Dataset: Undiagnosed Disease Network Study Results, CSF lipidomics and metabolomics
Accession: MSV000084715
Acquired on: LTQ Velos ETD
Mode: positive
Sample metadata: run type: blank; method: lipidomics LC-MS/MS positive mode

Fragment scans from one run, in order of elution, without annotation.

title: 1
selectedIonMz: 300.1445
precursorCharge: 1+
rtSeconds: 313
peaks:
  283.1946: 10000
  282.1872: 2466
  264.2488: 908
  265.2934: 674
  256.1631: 669
  240.2591: 655
  242.1738: 506
  268.2648: 495
  192.1903: 437
  265.9123: 412
  168.0547: 390
  255.2676: 387
  253.3014: 330
  257.1375: 305
  241.0945: 284
  97.0080: 267

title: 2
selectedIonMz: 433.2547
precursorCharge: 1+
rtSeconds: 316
peaks:
  415.2026: 10000
  416.1882: 6880
  321.0244: 3291
  375.2021: 2444
  373.0219: 2088
  322.9753: 1731
  389.1675: 1283
  398.1976: 998
  397.2602: 889
  387.2603: 855
  289.1249: 844
  371.1169: 756
  307.2545: 750
  303.2428: 651
  345.1551: 645
  391.2096: 600
  99.0340: 559
  123.0976: 552

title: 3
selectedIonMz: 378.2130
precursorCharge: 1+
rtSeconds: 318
peaks:
  99.0441: 10000
  97.0643: 9135
  141.0913: 5698
  123.0804: 5386
  115.0755: 5364
  360.1131: 5210
  280.0547: 5056
  360.2594: 4816
  111.0807: 4700
  113.0601: 4614
  249.1255: 4529
  142.0972: 4128
  336.3998: 4124
  131.8670: 3929
  94.8807: 3464
  187.9953: 3387
  181.8126: 3380

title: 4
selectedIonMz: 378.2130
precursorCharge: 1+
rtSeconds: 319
peaks:
  360.2147: 10000
  361.2491: 6300
  99.0841: 2655
  115.0801: 2627
  337.2038: 2229
  113.0436: 2172
  314.9204: 2146
  157.0720: 1980
  343.2946: 1967
  334.2914: 1480
  141.1427: 1344
  101.0957: 1303
  248.1285: 1302
  123.1008: 1264
  342.1818: 1240
  290.3556: 1208
  318.0499: 1147
  332.2858: 1083

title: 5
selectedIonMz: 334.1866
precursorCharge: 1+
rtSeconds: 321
peaks:
  317.2072: 10000
  101.0905: 4180
  97.1118: 4138
  171.1871: 4053
  316.2913: 3469
  115.1288: 3250
  299.2170: 2854
  169.1935: 2505
  167.0989: 2452
  149.0988: 2004
  111.1475: 1963
  113.0757: 1847
  157.1569: 1816
  123.1389: 1633
  204.0753: 1571
  141.1458: 1278
  274.9949: 1205
  274.1666: 1000

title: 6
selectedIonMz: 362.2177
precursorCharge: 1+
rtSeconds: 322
peaks:
  345.1107: 10000
  344.2022: 2598
  327.1568: 1689
  99.0660: 1671
  113.1248: 1315
  302.0587: 1208
  116.0395: 1197
  285.1178: 1138
  303.0859: 1104
  157.1276: 1090
  123.1604: 925
  260.1959: 786
  317.2964: 743
  280.8692: 648
  181.1663: 609
  305.1298: 606
  115.0505: 527
  299.1885: 510

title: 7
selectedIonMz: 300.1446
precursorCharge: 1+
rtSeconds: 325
peaks:
  283.2141: 10000
  282.1465: 5479
  242.1877: 864
  241.1572: 852
  240.0891: 729
  254.1551: 645
  259.1302: 559
  223.2444: 475
  265.2461: 349
  226.2027: 329
  167.9826: 319
  154.0802: 282
  179.2080: 228
  171.1152: 223
  212.1159: 215

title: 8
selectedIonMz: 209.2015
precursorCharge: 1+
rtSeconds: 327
peaks:
  191.0606: 10000
  149.1016: 4250
  167.0052: 2312
  209.1996: 2115
  139.1377: 1658
  151.1055: 1360
  163.1270: 1088
  153.1357: 981
  173.1712: 837
  113.0989: 767
  181.0951: 670
  152.1265: 627
  177.2263: 555
  123.0362: 445
  135.1527: 356
  109.1165: 293
  124.0461: 291
  137.0873: 271

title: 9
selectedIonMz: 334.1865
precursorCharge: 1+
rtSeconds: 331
peaks:
  317.1894: 10000
  316.2198: 4041
  101.0255: 3962
  171.0883: 3879
  97.0444: 3564
  299.2121: 3396
  169.0771: 2976
  148.9881: 2834
  113.0343: 2778
  167.0206: 2761
  99.0658: 2386
  109.1093: 1853
  131.1523: 1799
  111.1388: 1582
  123.1360: 1508
  157.1576: 1434
  141.1455: 1427
  274.1041: 1041

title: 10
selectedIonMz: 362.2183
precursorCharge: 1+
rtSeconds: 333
peaks:
  345.1752: 10000
  344.4118: 3245
  327.2031: 1953
  113.1236: 1438
  116.0905: 1310
  157.0167: 1294
  302.1388: 992
  123.0979: 947
  141.1664: 765
  101.0776: 756
  304.2473: 734
  326.3305: 650
  232.1056: 633
  334.3592: 624
  303.0107: 570
  151.1292: 534
  307.1282: 503
  301.2044: 490

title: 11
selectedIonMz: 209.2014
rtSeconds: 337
peaks:
  191.1241: 10000
  149.0418: 5190
  167.1055: 4351
  139.1156: 2742
  182.2284: 2598
  151.1347: 1495
  100.1361: 1148
  135.1424: 822
  192.2410: 773
  153.1839: 712
  123.1339: 668
  113.1445: 620
  181.1776: 536
  133.0689: 483
  109.1230: 378
  166.1879: 375
  165.1985: 258
  161.1227: 241

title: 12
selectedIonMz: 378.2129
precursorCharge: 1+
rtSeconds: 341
peaks:
  99.0437: 10000
  115.0751: 9431
  97.0645: 9399
  123.0806: 7365
  262.0473: 6515
  317.1983: 4972
  360.2876: 4844
  360.2191: 4529
  301.2512: 4488
  359.2682: 4357
  337.8502: 4192
  127.8392: 4141
  211.1571: 3831
  353.8457: 3441

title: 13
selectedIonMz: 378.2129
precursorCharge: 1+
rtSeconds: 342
peaks:
  361.2527: 10000
  360.2981: 8435
  99.0885: 3989
  97.0870: 3918
  337.1984: 3448
  123.1357: 3117
  115.1285: 2905
  248.1557: 2652
  101.1248: 2440
  318.2395: 2424
  343.2547: 2003
  111.1226: 1972
  157.1746: 1942
  195.1188: 1896
  355.2670: 1889
  320.2802: 1755
  113.1023: 1744
  142.1297: 1386

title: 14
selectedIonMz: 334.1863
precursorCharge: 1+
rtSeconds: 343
peaks:
  317.1496: 10000
  97.1097: 4263
  113.0067: 3430
  316.3180: 3391
  101.1244: 2864
  169.1762: 2864
  171.1456: 2854
  115.0869: 2844
  167.1209: 2416
  299.2133: 2087
  109.1112: 1898
  149.1186: 1879
  257.2165: 1704
  99.0256: 1702
  204.1763: 1696
  141.1581: 1646
  111.1366: 1429
  123.1526: 1216

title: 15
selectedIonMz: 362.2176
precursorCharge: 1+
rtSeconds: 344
peaks:
  345.2034: 10000
  344.2711: 2559
  99.0320: 1360
  97.1092: 1202
  113.0422: 1082
  157.1335: 1017
  303.0045: 997
  260.2025: 946
  327.2896: 846
  101.0720: 809
  302.1540: 798
  116.0256: 759
  319.1884: 617
  319.8901: 559
  181.1483: 530
  123.1311: 464
  111.1145: 433
  219.1646: 411

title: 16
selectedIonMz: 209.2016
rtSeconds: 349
peaks:
  191.1434: 10000
  167.1229: 4353
  149.0219: 3499
  182.1900: 3298
  139.0208: 2043
  151.1098: 1151
  163.1927: 812
  192.1130: 725
  152.1984: 649
  135.1352: 583
  121.0614: 569
  153.1451: 488
  181.1685: 476
  113.1551: 435
  173.1543: 375
  177.2249: 365
  99.1300: 273

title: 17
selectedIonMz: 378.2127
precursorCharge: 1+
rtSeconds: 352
peaks:
  99.0438: 10000
  97.0645: 9645
  262.0464: 8331
  280.0600: 6169
  123.0811: 5860
  360.1143: 4798
  95.0859: 4777
  141.0904: 4715
  115.0743: 4616
  113.0604: 4504
  261.0472: 4496
  149.9675: 4035
  215.0838: 3628
  197.0714: 3219
  274.8498: 3184
  220.0024: 2988
  158.9925: 2986
  179.9162: 2975

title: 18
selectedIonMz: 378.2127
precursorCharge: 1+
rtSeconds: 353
peaks:
  360.1535: 10000
  361.2018: 6629
  343.2660: 3109
  123.0790: 2748
  318.0895: 2451
  141.1044: 2336
  101.1173: 2308
  113.1438: 2265
  248.1565: 1850
  111.1108: 1603
  99.0152: 1591
  320.1171: 1491
  97.0983: 1458
  337.1053: 1201
  139.1161: 1177
  291.2726: 1137
  157.0756: 1039
  292.9876: 983

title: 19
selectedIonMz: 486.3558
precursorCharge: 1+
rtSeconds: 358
peaks:
  371.1618: 10000
  121.0285: 2017
  199.0730: 1810
  123.0801: 1736
  106.8819: 1554
  123.8889: 1518
  292.2232: 1500
  430.7734: 1452
  151.8628: 1390
  92.0758: 1323
  102.0636: 1275
  238.1615: 1268

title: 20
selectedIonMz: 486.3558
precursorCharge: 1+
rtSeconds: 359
peaks:
  399.1801: 10000
  469.2398: 8643
  468.3715: 3813
  451.2129: 3413
  427.1976: 2367
  401.1889: 2083
  426.1755: 1370
  295.1350: 1045
  409.1868: 1024
  428.0858: 994
  355.1545: 942
  197.2153: 906
  477.9631: 878
  441.4755: 853
  411.2609: 821
  356.2826: 784
  325.1812: 759
  327.1887: 750

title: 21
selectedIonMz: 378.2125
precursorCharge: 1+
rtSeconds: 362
peaks:
  99.0437: 10000
  97.0645: 8795
  123.0802: 6231
  360.1097: 5255
  262.0473: 4309
  115.0759: 4202
  101.0592: 4043
  142.0996: 3444
  117.0831: 3376
  111.0798: 3287
  373.3118: 3230
  167.8117: 3173

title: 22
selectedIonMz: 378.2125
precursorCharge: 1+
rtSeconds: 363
peaks:
  361.2166: 10000
  360.2183: 9261
  111.0900: 4596
  99.0143: 3763
  97.0827: 3533
  318.1457: 2891
  123.1084: 2590
  343.3240: 2569
  342.6729: 2253
  337.1042: 2238
  113.0807: 2128
  293.0750: 1694
  320.1767: 1397
  101.0562: 1269
  157.1039: 1151
  195.1537: 1086
  115.0411: 1082
  336.0577: 986

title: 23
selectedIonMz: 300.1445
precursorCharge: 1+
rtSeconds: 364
peaks:
  283.1161: 10000
  282.1924: 5273
  264.2625: 1106
  254.2313: 1060
  237.1920: 927
  265.0616: 854
  222.9939: 696
  242.0790: 685
  240.1100: 663
  241.0923: 607
  257.1670: 573
  158.1642: 512
  123.1101: 406
  199.0448: 404
  175.1901: 380
  255.2039: 380
  256.2402: 374
  196.1549: 293

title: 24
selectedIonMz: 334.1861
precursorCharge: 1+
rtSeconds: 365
peaks:
  317.1267: 10000
  171.1345: 3508
  97.0922: 3235
  101.1391: 3130
  316.1400: 3059
  299.1652: 2144
  169.0600: 2050
  109.0793: 2048
  167.0667: 2046
  113.0860: 1931
  149.0912: 1818
  99.0612: 1722
  157.0863: 1345
  155.1466: 991
  204.1086: 956
  123.0845: 753
  131.0917: 729
  141.1187: 727

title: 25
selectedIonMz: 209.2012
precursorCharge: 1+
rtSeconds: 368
peaks:
  191.0794: 10000
  149.0381: 3574
  167.0394: 3347
  182.1810: 2229
  139.1351: 1390
  153.0640: 959
  163.1026: 900
  181.1695: 445
  177.1487: 367
  113.1471: 359
  192.1830: 309
  135.1421: 227
  107.1121: 214

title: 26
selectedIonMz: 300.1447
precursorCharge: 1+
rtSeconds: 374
peaks:
  283.1187: 10000
  282.2229: 6594
  264.3161: 2122
  241.0827: 2100
  254.2096: 1315
  258.0826: 1059
  255.0707: 719
  199.1393: 608
  211.1231: 600
  265.2039: 540
  173.0541: 492
  187.1187: 411
  198.0481: 388
  147.1570: 330

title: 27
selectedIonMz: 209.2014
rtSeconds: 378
peaks:
  191.0963: 10000
  149.0220: 4631
  167.1492: 3508
  139.0380: 1466
  151.1475: 1340
  163.1116: 834
  192.1532: 795
  153.0961: 693
  152.1781: 654
  181.1901: 611
  113.0984: 560
  109.1264: 366
  190.0161: 325
  124.1362: 325
  135.1076: 297
  121.1430: 276
  133.1550: 240
  165.0335: 223

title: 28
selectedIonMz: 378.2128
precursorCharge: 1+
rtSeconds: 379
peaks:
  115.0752: 10000
  262.0471: 8080
  280.0591: 8022
  97.0643: 7203
  101.0598: 6585
  99.0443: 6389
  360.2890: 6269
  355.1226: 6183
  141.0912: 5426
  142.0996: 4938
  203.9873: 4284
  271.8881: 3903
  338.4129: 3752
  248.8751: 3570
  232.1919: 3451

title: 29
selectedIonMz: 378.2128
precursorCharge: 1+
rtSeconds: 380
peaks:
  360.2572: 10000
  361.1706: 5090
  337.1472: 3304
  343.2314: 3063
  99.1088: 2919
  248.1815: 2694
  115.0823: 2547
  320.2436: 2171
  157.2057: 2164
  141.1109: 2129
  123.0778: 2054
  318.0537: 1962
  111.1350: 1851
  315.0931: 1812
  113.0465: 1703
  142.1751: 1298
  195.1707: 1288
  155.0957: 1247

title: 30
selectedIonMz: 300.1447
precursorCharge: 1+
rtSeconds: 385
peaks:
  300.1449: 10000
  283.1142: 1838
  282.1256: 662
  240.1606: 180
  241.0227: 168
  212.1197: 167
  254.2770: 159
  264.2701: 132
  237.2129: 111
  235.2331: 92
  243.0552: 76
  168.0471: 76
  258.1151: 73
  178.2301: 67
  257.2149: 67
  256.1620: 67
  214.9228: 66
  255.1052: 65
